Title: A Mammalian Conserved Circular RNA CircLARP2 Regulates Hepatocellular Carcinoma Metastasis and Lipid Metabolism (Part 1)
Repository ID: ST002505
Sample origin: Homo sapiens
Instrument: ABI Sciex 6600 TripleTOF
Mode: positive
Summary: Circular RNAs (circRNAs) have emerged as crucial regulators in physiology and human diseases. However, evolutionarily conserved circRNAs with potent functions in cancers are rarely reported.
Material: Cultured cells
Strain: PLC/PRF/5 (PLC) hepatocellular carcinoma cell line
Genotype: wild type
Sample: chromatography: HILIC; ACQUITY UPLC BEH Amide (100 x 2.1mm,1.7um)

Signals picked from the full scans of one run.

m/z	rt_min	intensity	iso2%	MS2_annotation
632.633	13.47	8.0e7	11	C42H82NO2+
1118.791	13.47	6.2e7	25
802.664	13.49	7.4e7	15
852.682	13.49	2.4e7	21
656.594	13.55	4.6e7	11
616.602	13.56	9.1e7	-	Cer 41:2;O2, C41H79NO3 [M+H-H2O]+
634.612	13.56	2.6e7	10	Cer 41:2;O2, C41H79NO3 [M+H]+
590.586	13.62	3.9e7	11
758.604	13.62	2.9e7	9
820.662	13.65	6.8e7	-
780.670	13.65	4.5e7	15	C47H91NO8 [M+H-H2O]+
798.680	13.67	3.6e7	16	HexCer 41:1;O2, C47H91NO8 [M+H]+
996.730	13.71	1.0e8	21
603.531	13.72	2.3e7	-
974.748	13.73	2.9e8	21	Hex2Cer 42:1;O2, C54H103NO13 [M+H]+
632.633	13.73	1.6e8	11	C42H82NO2+
956.738	13.73	1.4e8	21
616.602	13.73	3.3e7	-	C41H78NO2+
264.268	13.73	2.5e7	-
841.714	13.74	1.6e8	18	C49H98N2O6P+
619.526	13.74	8.2e7	7
579.534	13.74	3.0e7	11
870.693	13.76	2.0e8	17	C50H96NO8P [M+H]+
896.709	13.76	2.5e7	24
844.678	13.78	7.9e7	-	PC 40:1, C48H94NO8P [M+H]+
647.457	13.80	8.8e8	11
837.680	13.80	2.6e8	-
815.698	13.82	3.9e9	15
1630.391	13.83	7.6e7	61
839.686	13.90	3.6e7	-
670.609	14.05	1.6e8	12
1318.231	14.05	4.4e7	44
630.617	14.07	1.0e9	-	C42H80NO2+
648.627	14.07	2.9e8	12	Cer 42:2;O2, C42H81NO3 [M+H]+
612.607	14.07	7.7e7	-
264.268	14.11	8.9e7	2
604.601	14.12	4.2e8	10	C40H78NO2+
622.612	14.12	1.1e8	10	Cer 40:1;O2, C40H79NO3 [M+H]+
644.594	14.12	4.5e7	10
586.591	14.12	3.1e7	12
852.646	14.12	2.5e7	15	C49H91NO8P+
794.685	14.16	4.6e8	16	C48H93NO8 [M+H-H2O]+
812.695	14.16	3.4e8	16	HexCer 42:1;O2, C48H93NO8 [M+H]+
632.631	14.16	2.1e8	11
829.715	14.16	6.5e7	19
614.622	14.16	3.1e7	12
834.677	14.17	2.1e8	16
817.713	14.20	6.0e7	15	SM 42:0;O2, C47H97N2O6P [M+H]+
630.617	14.26	2.5e8	-	C42H81NO3 [M+H-H2O]+
670.609	14.26	8.0e7	-
648.627	14.26	7.6e7	-	C42H81NO3 [M+H]+
650.643	14.43	3.1e7	16
624.628	14.50	2.6e7	10	Cer 40:0;O2, C40H81NO3 [M+H]+
644.633	14.57	2.3e7	-	C43H82NO2+
618.617	14.64	1.5e8	11	C41H80NO2+
658.610	14.64	6.3e7	11
636.628	14.64	4.3e7	11	Cer 41:1;O2, C41H81NO3 [M+H]+
898.724	14.70	2.9e7	19	C52H100NO8P [M+H]+
647.557	14.79	6.9e7	10
872.709	14.79	5.8e7	17	C50H98NO8P [M+H]+
607.565	14.79	2.7e7	9
843.730	14.80	2.8e7	17	C49H99N2O6P [M+H]+
658.649	15.03	3.5e7	-
632.632	15.09	9.5e8	12	C42H82NO2+
650.643	15.09	2.7e8	11	Cer 42:1;O2, C42H83NO3 [M+H]+
614.622	15.09	7.9e7	10
1322.262	15.11	5.3e7	46
264.268	15.13	8.6e7	2
672.625	15.14	1.5e8	11
652.659	15.44	2.5e7	12	Cer 42:0;O2, C42H85NO3 [M+H]+
646.649	15.56	2.8e7	13	Cer 43:1;O2, C43H85NO3 [M+H-H2O]+
882.731	15.84	7.0e7	23
636.664	15.84	4.2e7	11
660.664	15.93	5.9e7	13	C44H86NO2+
1373.946	15.96	4.4e7	40
547.471	15.96	4.3e7	-	C35H63O4+
1390.973	15.96	2.9e7	40
1399.962	16.01	7.4e7	40
575.502	16.01	5.7e7	-
1416.988	16.01	4.6e7	57
1421.942	16.02	2.4e7	49
1425.977	16.07	5.2e7	39
573.487	16.07	4.5e7	-
601.518	16.07	4.0e7	-	C39H69O4+
1443.004	16.09	3.1e7	72
969.834	16.24	4.8e7	22
1375.962	16.34	2.8e7	38
1423.958	16.36	2.8e7	-
880.715	16.38	4.3e8	22
908.747	16.38	4.3e8	23
1401.978	16.38	1.3e8	37
1419.004	16.38	8.6e7	47
907.726	16.38	2.5e7	-
863.689	16.39	5.8e8	23
575.502	16.39	2.3e8	10
885.671	16.39	2.9e7	26
781.611	16.39	2.4e7	15
547.471	16.40	2.7e7	-	C35H63O4+
549.487	16.40	2.3e7	-
1427.993	16.44	1.1e8	41
